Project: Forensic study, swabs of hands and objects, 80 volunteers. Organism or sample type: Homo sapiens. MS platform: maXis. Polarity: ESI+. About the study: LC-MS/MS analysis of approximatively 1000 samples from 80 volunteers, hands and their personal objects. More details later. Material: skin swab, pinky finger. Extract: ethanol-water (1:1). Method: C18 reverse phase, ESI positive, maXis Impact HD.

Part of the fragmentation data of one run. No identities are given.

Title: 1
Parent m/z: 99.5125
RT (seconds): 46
77.998 | 340;
80.009 | 150;
82.017 | 198;
87.003 | 999;
88.005 | 298;
88.024 | 373;
89.000 | 148;
96.011 | 223;
97.011 | 601;
97.030 | 576
END

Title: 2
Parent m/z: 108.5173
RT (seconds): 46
87.004 | 999;
88.002 | 443;
95.010 | 318;
95.039 | 337;
96.009 | 423;
98.015 | 542;
99.993 | 79;
106.029 | 351
END

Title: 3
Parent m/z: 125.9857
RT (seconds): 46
84.960 | 999;
85.970 | 371;
102.967 | 327;
107.081 | 256;
108.910 | 128;
114.024 | 333;
115.030 | 346;
116.028 | 365
END

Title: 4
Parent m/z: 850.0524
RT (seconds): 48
229.928 | 140;
236.956 | 146;
245.944 | 180;
299.926 | 255;
315.984 | 148;
348.836 | 205;
411.960 | 148;
451.953 | 140;
452.953 | 187;
532.665 | 154;
635.978 | 161;
675.997 | 164;
698.720 | 166;
808.005 | 999;
808.975 | 211;
809.029 | 187;
810.014 | 148;
850.063 | 510
END

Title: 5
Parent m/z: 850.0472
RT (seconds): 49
213.061 | 128;
236.931 | 146;
237.951 | 208;
277.925 | 116;
307.010 | 138;
327.983 | 114;
359.950 | 108;
411.953 | 122;
437.193 | 126;
451.965 | 124;
514.512 | 114;
543.949 | 159;
543.965 | 175;
675.957 | 167;
676.033 | 114;
687.019 | 116;
808.000 | 999;
850.050 | 187
END

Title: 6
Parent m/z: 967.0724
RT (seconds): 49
247.931 | 175;
258.946 | 148;
268.925 | 153;
370.992 | 145;
376.779 | 170;
431.963 | 186;
450.899 | 164;
546.769 | 148;
565.974 | 145;
678.010 | 208;
700.291 | 197;
789.990 | 274;
799.002 | 183;
901.328 | 161;
922.017 | 999;
922.108 | 150;
923.000 | 353;
923.195 | 148
END

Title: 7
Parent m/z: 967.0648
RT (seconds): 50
167.061 | 128;
229.915 | 140;
247.933 | 116;
250.913 | 164;
321.920 | 108;
339.940 | 132;
463.013 | 108;
528.191 | 120;
536.820 | 188;
677.982 | 130;
678.148 | 113;
728.813 | 128;
789.956 | 180;
808.005 | 125;
864.529 | 111;
920.284 | 123;
922.007 | 999;
923.030 | 354
END

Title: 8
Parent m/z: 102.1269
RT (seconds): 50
79.019 | 525;
84.908 | 198;
87.908 | 220;
88.023 | 779;
97.032 | 482;
98.033 | 245;
102.125 | 999
END

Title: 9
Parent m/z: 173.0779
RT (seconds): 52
82.036 | 504;
100.037 | 576;
109.099 | 594;
114.094 | 243;
128.025 | 387;
131.004 | 639;
139.079 | 477;
141.871 | 54;
143.998 | 459;
155.114 | 360;
156.991 | 729;
173.077 | 999
END

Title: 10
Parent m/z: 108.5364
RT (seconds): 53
98.512 | 999;
98.778 | 91;
99.487 | 36;
99.647 | 79;
100.031 | 265
END

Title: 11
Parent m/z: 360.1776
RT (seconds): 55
91.050 | 346;
105.036 | 415;
115.079 | 522;
136.069 | 346;
163.074 | 999;
167.099 | 284;
216.206 | 307;
217.078 | 507;
222.249 | 200;
259.015 | 461;
285.176 | 530;
301.044 | 323;
319.034 | 261;
320.160 | 500;
327.332 | 146;
331.232 | 377;
333.126 | 369;
333.195 | 161
END

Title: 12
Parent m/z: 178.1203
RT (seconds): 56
97.092 | 503;
117.937 | 414;
119.047 | 252;
132.005 | 357;
144.032 | 544;
150.014 | 292;
155.972 | 154;
156.956 | 366;
158.960 | 349;
159.005 | 309;
159.967 | 422;
166.058 | 495;
178.123 | 999
END

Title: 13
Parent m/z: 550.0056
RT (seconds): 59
115.955 | 343;
125.022 | 368;
183.145 | 270;
267.957 | 270;
268.948 | 270;
276.888 | 306;
288.067 | 288;
345.041 | 355;
386.835 | 270;
407.048 | 319;
507.488 | 478;
508.169 | 319;
526.970 | 515;
526.999 | 999;
527.474 | 337;
527.534 | 386;
540.525 | 306;
540.973 | 270
END

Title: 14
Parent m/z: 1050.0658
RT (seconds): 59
96.051 | 409;
128.985 | 318;
129.051 | 999;
132.108 | 333;
249.024 | 394;
423.846 | 386;
509.904 | 356;
531.511 | 553;
548.522 | 462;
593.498 | 409;
596.859 | 530;
650.888 | 333;
676.446 | 484;
833.209 | 325;
943.989 | 333;
945.977 | 356;
1005.942 | 500;
1006.402 | 484
END

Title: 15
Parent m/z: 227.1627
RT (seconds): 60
109.101 | 691;
135.116 | 823;
141.954 | 955;
145.098 | 573;
147.070 | 794;
162.002 | 441;
163.938 | 999;
169.125 | 823;
171.981 | 470;
184.980 | 955;
186.944 | 720;
205.960 | 941;
210.189 | 794
END

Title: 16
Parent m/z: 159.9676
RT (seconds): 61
97.061 | 375;
113.963 | 999;
114.088 | 357;
115.974 | 490;
124.081 | 526;
126.100 | 348;
131.969 | 553;
132.991 | 285;
141.959 | 375;
148.967 | 285
END

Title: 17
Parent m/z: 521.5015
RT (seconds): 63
95.010 | 555;
186.987 | 296;
197.044 | 503;
215.115 | 348;
320.913 | 281;
331.119 | 385;
363.220 | 363;
396.339 | 377;
397.852 | 407;
401.186 | 266;
417.120 | 274;
442.475 | 274;
465.146 | 296;
477.989 | 296;
498.481 | 999;
499.003 | 562;
507.524 | 407;
507.990 | 318
END

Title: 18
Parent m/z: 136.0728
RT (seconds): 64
89.058 | 255;
136.073 | 999
END

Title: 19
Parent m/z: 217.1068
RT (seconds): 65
105.065 | 504;
133.924 | 470;
134.947 | 579;
155.067 | 462;
166.083 | 378;
171.140 | 529;
173.073 | 999;
176.053 | 512;
192.988 | 336;
199.096 | 453;
214.101 | 369;
215.021 | 403;
217.108 | 915
END

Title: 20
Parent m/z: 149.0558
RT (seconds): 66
87.038 | 341;
90.974 | 294;
104.008 | 370;
105.033 | 358;
106.031 | 318;
130.010 | 300;
132.003 | 323;
138.026 | 248;
146.050 | 341;
149.060 | 999
END

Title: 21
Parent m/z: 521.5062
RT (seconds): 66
225.028 | 336;
255.792 | 467;
279.148 | 434;
283.018 | 369;
295.154 | 410;
299.198 | 352;
337.114 | 311;
344.398 | 336;
360.051 | 500;
380.957 | 352;
393.288 | 459;
395.483 | 614;
403.218 | 336;
454.904 | 336;
489.965 | 369;
498.505 | 999;
498.654 | 319;
507.482 | 598
END

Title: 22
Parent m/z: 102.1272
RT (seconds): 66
79.015 | 463;
79.038 | 265;
84.961 | 354;
88.021 | 853;
97.027 | 463;
102.125 | 999
END

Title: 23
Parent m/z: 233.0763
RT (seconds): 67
102.027 | 192;
110.045 | 251;
111.042 | 311;
136.067 | 397;
149.895 | 344;
157.013 | 364;
157.083 | 232;
173.072 | 225;
173.090 | 437;
178.993 | 443;
187.022 | 337;
197.082 | 304;
210.109 | 437;
213.955 | 430;
214.969 | 509;
215.120 | 298;
217.108 | 318;
233.077 | 999
END

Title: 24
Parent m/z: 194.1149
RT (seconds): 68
93.074 | 999;
113.937 | 983;
117.084 | 858;
133.081 | 687;
135.046 | 796;
136.069 | 858;
138.068 | 983;
144.959 | 765;
152.972 | 765;
162.070 | 983;
169.982 | 858;
172.077 | 250;
173.088 | 858
END

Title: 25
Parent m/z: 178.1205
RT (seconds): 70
97.970 | 273;
106.995 | 309;
119.050 | 345;
123.076 | 237;
131.998 | 316;
136.950 | 237;
140.950 | 496;
141.952 | 259;
146.053 | 474;
150.012 | 208;
166.050 | 489;
168.049 | 525;
178.119 | 999
END

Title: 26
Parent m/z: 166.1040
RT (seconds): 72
84.958 | 438;
85.898 | 44;
95.083 | 87;
105.032 | 401;
120.979 | 343;
125.986 | 627;
144.000 | 999;
148.979 | 314;
149.081 | 510;
162.006 | 460
END

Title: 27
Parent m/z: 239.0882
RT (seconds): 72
113.986 | 666;
117.069 | 430;
130.998 | 763;
177.992 | 777;
179.071 | 555;
179.963 | 624;
181.087 | 638;
183.040 | 818;
183.094 | 777;
193.085 | 804;
203.188 | 555;
204.056 | 721;
205.120 | 818;
207.069 | 999
END

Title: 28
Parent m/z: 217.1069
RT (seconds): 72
84.959 | 731;
97.988 | 646;
111.041 | 792;
111.080 | 451;
113.960 | 512;
116.996 | 451;
125.091 | 743;
135.074 | 414;
138.934 | 658;
147.995 | 463;
155.015 | 767;
155.068 | 950;
173.081 | 999;
174.086 | 621;
189.998 | 584;
195.935 | 804;
199.993 | 597;
211.009 | 743
END

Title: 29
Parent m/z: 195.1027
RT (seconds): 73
95.085 | 803;
103.051 | 999;
113.958 | 348;
133.086 | 939;
136.079 | 848;
138.139 | 742;
150.892 | 91;
166.984 | 742;
170.955 | 469;
176.973 | 742;
177.062 | 394;
179.039 | 666;
185.114 | 803
END

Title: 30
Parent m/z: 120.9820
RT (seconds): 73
81.216 | 99;
81.594 | 556;
90.525 | 999;
97.032 | 191;
99.533 | 937;
102.972 | 465
END
